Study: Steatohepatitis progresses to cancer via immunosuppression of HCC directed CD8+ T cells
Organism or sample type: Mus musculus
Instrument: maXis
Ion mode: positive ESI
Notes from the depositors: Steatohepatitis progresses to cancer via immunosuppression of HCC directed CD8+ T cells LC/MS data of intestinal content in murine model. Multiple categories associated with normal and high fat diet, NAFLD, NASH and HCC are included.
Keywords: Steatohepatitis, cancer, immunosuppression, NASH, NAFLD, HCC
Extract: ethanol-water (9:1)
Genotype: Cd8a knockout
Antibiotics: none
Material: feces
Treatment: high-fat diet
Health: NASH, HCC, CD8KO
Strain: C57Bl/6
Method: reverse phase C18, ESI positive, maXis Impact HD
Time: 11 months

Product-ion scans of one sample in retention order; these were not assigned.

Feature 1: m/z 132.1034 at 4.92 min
86.097;100
132.104;78
88.024;6
87.100;4

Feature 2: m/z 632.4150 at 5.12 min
632.421;100
355.268;65
447.243;38
373.275;30
614.404;24
429.228;21
337.256;18
465.254;17
483.267;15
374.269;13
466.253;13
605.417;12
180.102;11
411.222;11
448.242;10
124.077;10
356.267;10
584.397;10
449.254;10
630.342;10
481.259;9
197.145;9
315.197;9
121.099;8
566.386;8
568.982;8
605.901;8
613.382;8
209.156;8
419.264;8
200.146;7
426.716;7
615.408;7
623.412;7
182.046;7
223.108;7

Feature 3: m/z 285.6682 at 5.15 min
224.127;100
242.137;93
251.143;63
233.133;59
274.159;58
263.154;43
260.150;38
215.122;34
245.143;26
272.159;26
254.152;24
119.087;20
235.141;18
144.065;17
257.248;16
227.135;14
243.137;13
215.095;13
266.133;12
210.138;12
147.117;12
156.084;12
173.138;11
273.150;11
271.118;11
238.248;11
275.170;11
275.255;10
133.105;10
134.053;9
206.112;9
219.136;9
233.076;9
200.119;9
254.029;9

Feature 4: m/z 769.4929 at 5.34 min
279.234;100
280.239;25
355.266;17
373.276;15
391.290;8
277.218;6
123.119;4
209.160;4
356.272;4
95.087;4
374.281;4
135.118;3
173.135;3
337.248;3
137.134;3
407.283;3
261.224;3
81.070;3
181.124;3
281.239;2
632.408;2
159.116;2

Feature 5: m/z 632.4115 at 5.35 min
632.415;100
447.243;32
355.268;27
465.252;14
429.233;12
483.263;10
448.246;9
373.275;9
605.376;8
319.241;8
613.397;7
614.910;7
161.132;6
614.396;6
411.226;6
337.255;6
374.279;6
625.408;6
356.271;5
623.913;5
159.114;5
466.251;4
603.374;4
417.233;4
133.102;4
209.146;3
259.109;3
494.023;3
430.246;3
623.411;3
594.277;3
611.003;3
193.126;3
297.158;3
399.720;3
217.115;3

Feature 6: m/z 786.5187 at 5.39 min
279.235;100
280.239;21
378.234;19
373.277;10
355.265;9
426.323;6
391.286;5
277.217;4
296.264;3
377.228;3
374.276;3
356.265;3
301.216;3
195.138;3
297.246;2
427.325;2
137.134;2
361.211;2
379.230;2
223.170;2
632.915;2
123.120;2

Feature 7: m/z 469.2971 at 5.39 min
446.283;100
447.243;65
446.780;42
437.280;40
465.259;25
429.239;24
437.777;23
448.250;21
355.266;18
431.278;17
449.285;15
448.795;13
430.244;12
458.281;10
466.262;9
413.272;9
199.152;9
428.269;8
373.280;7
411.218;7
159.118;7
223.151;7
438.276;7
445.274;7
410.260;7
349.211;6
427.769;6
315.239;6
467.308;6
173.135;5
135.122;5
239.159;5
145.106;5
351.232;5
237.149;5
419.272;5

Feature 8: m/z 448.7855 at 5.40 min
447.243;100
446.277;89
437.280;51
428.281;39
429.232;37
411.227;33
436.260;32
290.214;30
147.121;28
355.259;22
429.304;21
414.303;20
410.761;20
430.302;17
213.166;17
353.246;16
175.107;16
189.128;16
373.274;16
173.134;16
213.112;16
153.050;15
159.115;15
131.090;15
211.141;14
297.137;14
366.154;14
139.048;14
151.118;14
337.254;14
437.778;14
225.162;14
75.027;13
446.330;13
357.182;13
413.200;13

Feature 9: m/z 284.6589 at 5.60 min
223.122;100
232.125;90
241.127;46
253.141;45
275.264;45
233.132;43
257.254;40
214.110;36
242.131;27
255.108;27
190.100;26
250.135;24
271.148;24
205.113;23
223.173;22
97.066;21
262.151;20
267.199;19
163.071;18
231.092;17
85.106;17
185.162;16
250.195;16
204.112;16
164.069;15
223.083;15
207.187;14
254.144;14
264.111;14
265.072;14
213.068;14
227.190;14
258.122;14
173.115;13
188.080;13
257.916;13

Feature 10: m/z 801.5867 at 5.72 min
373.276;100
355.266;88
356.268;24
374.278;21
391.286;17
357.269;5
337.252;5
245.156;4
213.167;4
389.266;4
391.211;3
393.223;3
371.263;3
375.281;3
199.151;3
799.575;3
392.285;3
409.293;3
801.594;3
161.133;3
214.168;2
171.119;2
147.116;2
187.148;2

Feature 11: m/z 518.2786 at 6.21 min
495.263;100
449.259;58
413.238;52
431.249;48
467.266;37
496.263;21
432.250;20
371.262;19
515.299;19
515.354;19
395.226;18
516.388;17
157.103;16
516.345;16
355.268;15
373.279;13
468.270;12
450.256;12
485.331;11
139.112;10
184.075;10
468.350;10
503.293;10
518.280;10
253.197;9
136.063;9
179.155;9
391.287;9
516.277;8
374.275;8
417.216;8
501.321;8
231.183;8
510.289;8
319.163;8
361.287;8

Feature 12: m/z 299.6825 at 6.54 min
256.156;100
265.160;86
280.259;34
247.147;33
238.140;30
229.137;27
285.282;22
257.157;20
206.121;19
161.131;17
277.163;17
199.148;17
286.195;16
185.050;16
253.113;16
171.117;15
183.120;15
188.121;14
257.246;14
283.262;14
259.304;13
177.015;12
265.115;12
267.208;12
276.991;12
98.107;11
235.102;11
248.148;11
264.238;11
153.041;11
207.063;11
247.248;11
109.096;11
170.095;11
229.195;11

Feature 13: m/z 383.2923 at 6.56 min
383.292;100
145.105;11
121.103;10
133.100;9
161.137;9
177.174;9
213.165;9
199.154;7
143.084;7
175.150;6
185.134;6
381.264;6
173.129;6
191.110;6
227.182;6
169.126;5
254.208;5
189.090;5
109.101;5
187.148;5
347.263;5
192.043;5
217.185;5
347.287;5
190.132;4
201.170;4
167.105;4
215.186;4
274.127;4
319.246;4
181.122;4
349.286;4
363.252;4
159.121;4
223.157;4
108.088;4

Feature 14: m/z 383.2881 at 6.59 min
159.121;100
227.144;100
329.250;85
363.248;84
175.149;83
347.263;77
199.150;76
117.069;74
201.132;74
201.161;74
345.247;68
149.132;67
233.154;67
107.086;66
131.084;66
183.116;65
381.262;62
81.069;61
365.285;60
191.142;57
221.153;57
291.124;56
280.269;55
367.309;55
161.133;54
215.177;54
295.250;52
105.072;50
335.227;48
85.010;46
181.123;45
367.258;45
366.276;43
337.250;40
143.105;39
158.110;39

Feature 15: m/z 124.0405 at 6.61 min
124.040;100
124.086;26
123.056;11
124.064;3
123.093;2

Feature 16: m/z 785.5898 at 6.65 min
357.281;100
184.075;88
307.265;32
782.569;27
308.270;21
358.282;20
783.571;14
355.264;14
375.290;13
373.275;7
243.213;7
277.221;6
247.171;5
201.164;5
749.573;5
175.151;5
339.271;4
783.488;4
123.117;4
125.002;4
275.203;4
149.136;4
203.180;4
359.291;4
161.136;4
185.077;4
393.309;4
383.286;3
129.105;3
196.142;3
187.153;3
782.497;3
215.183;3
605.557;3
309.274;3
357.172;3

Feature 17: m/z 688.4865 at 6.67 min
688.484;100
131.071;67
671.454;21
247.160;12
117.094;11
621.427;11
685.368;10
277.221;10
103.076;9
669.450;9
363.254;9
357.276;8
275.209;7
672.461;7
173.141;7
279.237;6
685.406;6
686.484;6
223.141;6
273.166;6
319.220;6
655.421;6
226.168;6
408.190;6
686.444;6
309.229;5
673.480;5
686.224;5
604.217;5
545.402;5
534.781;5
587.419;5
175.135;5
367.275;5
413.309;5
472.208;5

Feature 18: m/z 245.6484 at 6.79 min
234.147;100
187.156;32
95.086;31
227.194;30
181.103;29
188.100;28
233.131;27
170.842;24
243.158;24
159.120;22
162.138;22
225.133;22
244.136;21
96.089;21
191.108;21
115.051;20
187.098;19
109.101;18
133.098;18
93.067;17
227.091;17
236.124;17
173.171;17
224.122;17
244.068;17
160.073;16
175.024;16
175.152;16
95.047;15
199.081;15
201.159;15
157.105;14
175.116;14
185.142;14
216.132;14

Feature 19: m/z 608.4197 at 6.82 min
608.421;100
357.281;80
449.259;39
431.249;28
467.270;22
413.236;21
358.283;16
599.415;13
450.265;13
432.252;12
395.228;11
599.914;8
447.249;8
414.241;5
403.270;4
215.176;4
415.248;4
468.273;4
590.408;4
133.101;4
275.201;4
359.288;3
207.137;3
605.335;3
227.186;3
247.168;3
221.157;3
411.266;3
605.370;3
606.433;3
147.118;3
235.173;3
412.272;3
429.230;3
600.413;3
605.422;3

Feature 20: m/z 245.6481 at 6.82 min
234.139;100
237.146;28
233.135;27
121.102;17
177.098;17
235.140;17
225.163;14
225.101;14
128.049;13
170.048;13
230.868;13
93.075;13
180.091;13
225.140;13
157.013;12
188.155;12
144.070;11
145.064;11
159.124;11
228.128;10
107.090;10
191.115;10
215.074;10
216.132;10
236.900;10
136.993;9
226.200;9
147.114;9
161.072;9
133.101;9
109.101;8
173.106;8

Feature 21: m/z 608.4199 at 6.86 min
608.420;100
357.281;48
449.259;24
431.248;21
413.239;19
358.284;15
467.267;10
599.918;10
599.414;10
395.229;9
450.268;5
468.269;5
600.432;5
605.367;5
432.246;4
339.267;4
590.406;4
215.181;4
412.278;4
195.141;4
447.237;4
606.373;3
421.782;3
465.249;3
412.775;3
261.181;3
359.294;3
421.282;3
149.135;3
161.130;3
275.203;3
396.238;3
451.263;3
177.162;2
247.171;2
235.170;2

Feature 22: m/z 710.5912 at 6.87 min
318.302;100
319.305;17
300.292;10
282.280;7
320.313;4
358.287;2

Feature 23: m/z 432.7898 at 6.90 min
357.281;100
412.277;71
421.282;58
431.250;47
413.239;45
403.271;33
412.776;30
421.779;26
358.287;14
395.226;12
414.241;10
414.326;10
221.152;9
161.133;8
413.278;7
135.115;7
417.224;6
215.184;6
396.307;6
195.142;6
359.291;6
107.089;5
415.289;5
275.200;5
363.083;5
411.269;5
109.101;5
163.150;4
422.784;4
175.149;4
394.260;4
243.210;4
301.215;4
403.773;4
430.244;4
133.103;4

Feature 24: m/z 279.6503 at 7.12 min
252.275;100
240.102;96
184.076;93
261.191;80
125.003;79
104.109;72
118.925;59
121.099;59
212.105;58
136.931;51
163.115;51
225.138;50
267.133;44
177.125;43
263.131;42
172.040;41
255.008;40
260.141;39
105.045;38
129.071;36
79.057;35
137.139;34
178.057;33
271.149;33
230.152;32
193.201;31
256.153;31
105.071;30
83.086;29
88.039;29
163.096;29
167.048;29

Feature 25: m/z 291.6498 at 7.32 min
184.075;100
240.101;61
104.107;54
131.003;44
253.107;30
185.102;30
284.169;26
136.933;25
270.126;24
228.977;23
93.070;22
271.143;20
273.144;20
112.990;20
198.978;19
80.060;18
223.876;17
149.096;16
203.134;15
157.035;13
181.107;13
131.093;12
245.140;12

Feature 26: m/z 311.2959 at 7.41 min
311.300;100
265.257;66
81.069;28
109.100;26
125.134;21
266.263;21
291.195;21
163.151;17
149.135;17
277.220;16
203.181;16
301.155;14
237.189;14
285.282;14
247.237;13
158.037;13
286.156;13
151.112;12
184.093;12
289.154;12
252.141;11
205.203;11
208.185;11
160.034;11
161.126;10
207.204;10
139.145;10
151.144;10
160.073;10
239.233;10
147.117;10
98.981;9
297.148;9
139.029;9
189.170;9
269.098;9

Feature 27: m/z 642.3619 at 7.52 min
339.289;100
642.356;87
558.319;69
188.095;64
624.359;26
152.070;26
606.345;25
340.296;23
540.316;18
607.344;18
220.041;17
122.058;16
625.355;13
140.072;12
206.103;10
313.271;10
106.068;9
170.084;9
626.334;9
123.061;9
541.315;8
640.433;8
149.132;6
639.359;6
249.191;6
559.321;6
589.442;6
540.204;6
588.328;5
589.322;5
207.110;5
489.407;5
639.482;5
640.533;5
294.071;5
315.228;5

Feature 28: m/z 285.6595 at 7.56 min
277.158;100
184.074;98
131.005;47
268.153;45
228.978;42
147.110;41
112.992;40
85.101;39
210.973;39
198.967;38
162.952;32
241.105;30
118.921;29
257.249;28
104.112;27
163.020;27
103.073;26
86.982;24
135.114;23
147.049;22
172.960;22
190.951;22
232.026;22
121.105;21
166.069;21
216.979;21
206.090;20
237.992;20

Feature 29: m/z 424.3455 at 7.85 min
424.342;100
177.095;11
166.055;10
299.266;9
85.028;9
95.086;9
290.171;8
184.075;7
364.293;7
367.194;6
373.277;6
147.119;6
413.008;6
343.196;5
155.085;5
357.220;4
409.290;4
422.261;4
327.310;4
337.214;4
137.096;4
376.808;4
163.116;4
355.215;4
421.752;4
291.206;4
363.211;4
86.096;3
111.080;3
209.133;3
321.258;3
405.146;3
91.054;3
97.076;3
169.097;3
355.986;3

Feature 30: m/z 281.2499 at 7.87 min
263.238;100
184.074;99
95.086;92
118.920;76
180.957;67
228.983;63
104.109;60
139.115;60
109.103;50
246.223;50
97.102;49
198.970;46
242.287;46
269.139;45
240.100;45
271.126;43
179.184;42
210.980;42
167.144;40
125.129;37
140.051;36
281.249;36
149.135;35
192.955;34
163.152;32
189.170;30
245.224;30
249.034;29
252.743;29
257.145;29
279.165;29
259.148;29

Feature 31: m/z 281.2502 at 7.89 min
184.075;100
149.012;93
136.935;83
109.103;78
123.116;75
97.101;69
210.973;67
281.251;66
149.135;59
193.162;59
172.957;58
112.991;53
121.099;51
125.133;50
198.964;49
86.096;48
245.237;48
154.945;47
162.948;43
246.992;43
152.151;41
135.120;35
107.083;34
104.108;33
263.240;32
270.170;29
139.118;28
167.042;28
98.107;28
122.107;28
158.041;28
179.182;27
136.123;26

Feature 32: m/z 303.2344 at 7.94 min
303.237;100
145.105;25
285.228;22
119.089;22
184.073;19
121.103;18
290.164;16
133.099;15
201.168;14
131.085;14
291.175;14
93.071;13
107.086;12
247.169;12
81.070;11
301.155;11
159.119;11
201.126;10
215.960;10
129.070;9
226.041;9
157.102;9
222.993;9
105.068;8
244.027;8
130.097;8
239.129;8
296.067;8
286.216;8
121.064;7
161.097;7
179.119;7
173.136;7
205.132;7
252.154;7
88.040;7

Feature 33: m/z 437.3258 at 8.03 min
197.082;100
419.319;79
419.252;72
401.229;53
435.313;51
195.140;42
420.255;40
425.779;37
357.278;34
161.136;32
381.282;32
435.268;31
435.350;31
311.256;29
373.311;29
237.112;29
418.306;28
399.292;25
279.229;22
307.267;21
421.318;21
421.266;20
250.130;19
383.302;19
140.068;17
207.147;17
271.965;17
392.280;17
417.292;17
303.248;17
251.127;17
157.105;16
205.118;16
302.218;16
221.159;16
420.319;16

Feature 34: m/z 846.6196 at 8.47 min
546.354;100
487.280;30
547.358;26
104.107;8
488.282;7
548.360;4
341.309;4
146.983;3

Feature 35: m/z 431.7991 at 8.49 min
431.798;100
366.300;70
166.057;58
339.221;51
184.078;48
134.027;41
429.335;40
291.174;28
159.120;21
299.675;17
155.010;15
415.293;13
193.129;13
321.298;12
89.006;12
362.258;12
375.236;12
133.103;12
179.150;12
293.273;12
175.113;11
199.122;11
411.341;11
429.292;11
161.032;11
367.299;11
287.186;11
369.370;11
151.116;10
285.192;10
359.249;10
369.293;10
149.096;10
172.952;10
228.978;10
281.244;10

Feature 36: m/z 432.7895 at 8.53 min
432.788;100
134.028;21
184.077;21
430.293;16
339.225;15
431.284;14
303.185;14
133.104;10
132.102;10
366.303;9
149.036;9
285.179;9
158.046;8
413.345;8
403.768;8
412.279;7
129.071;7
166.074;7
357.244;7
314.071;6
371.263;6
121.102;6
220.034;6
338.218;6
125.136;6
271.133;6
113.060;6
120.061;6
136.932;6
288.155;6
319.881;6
309.146;6
327.231;6
370.301;6
430.417;6
235.104;5

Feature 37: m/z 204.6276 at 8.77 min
193.118;100
149.014;56
131.002;34
167.024;31
202.126;17
96.091;10
81.069;9
184.117;8
148.973;7
134.105;6
194.115;6
98.106;6
152.147;6
164.160;6
136.121;5
163.152;5
85.104;5
93.073;5
109.103;5
137.131;5
118.987;5
95.083;5
121.095;4
83.086;4
132.061;4
203.117;4
164.986;4
139.112;3
150.137;3
177.167;3
129.070;3
149.131;3

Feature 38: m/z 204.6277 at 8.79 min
193.119;100
149.015;50
131.002;50
184.121;30
167.025;19
121.102;18
202.121;16
109.105;10
135.108;9
107.083;7
114.027;7
111.116;6
185.006;6
194.127;5
124.122;5
149.134;5
203.077;5
98.973;4
163.149;4
168.023;4
175.112;4
186.129;4
85.100;3
123.116;3

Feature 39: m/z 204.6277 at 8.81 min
193.121;100
149.012;44
131.002;35
167.027;22
202.121;16
135.121;15
121.104;14
95.084;10
151.020;8
184.122;7
150.021;7
149.137;6
86.976;5
136.073;5
148.985;5
112.990;5
186.079;5
107.086;4
185.038;4
162.044;4
132.999;4
195.113;4
137.126;4
153.133;4
187.150;4
168.023;3
108.081;3
166.100;3
194.126;3
97.104;3
147.064;2
202.838;2
81.068;2
203.015;2
116.986;2

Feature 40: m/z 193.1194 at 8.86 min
193.122;100
135.045;54
149.014;49
184.118;43
131.003;32
177.053;24
182.877;24
121.104;24
177.152;15
115.113;15
149.131;15
120.080;14
133.088;13
139.077;11
177.005;9
131.084;6
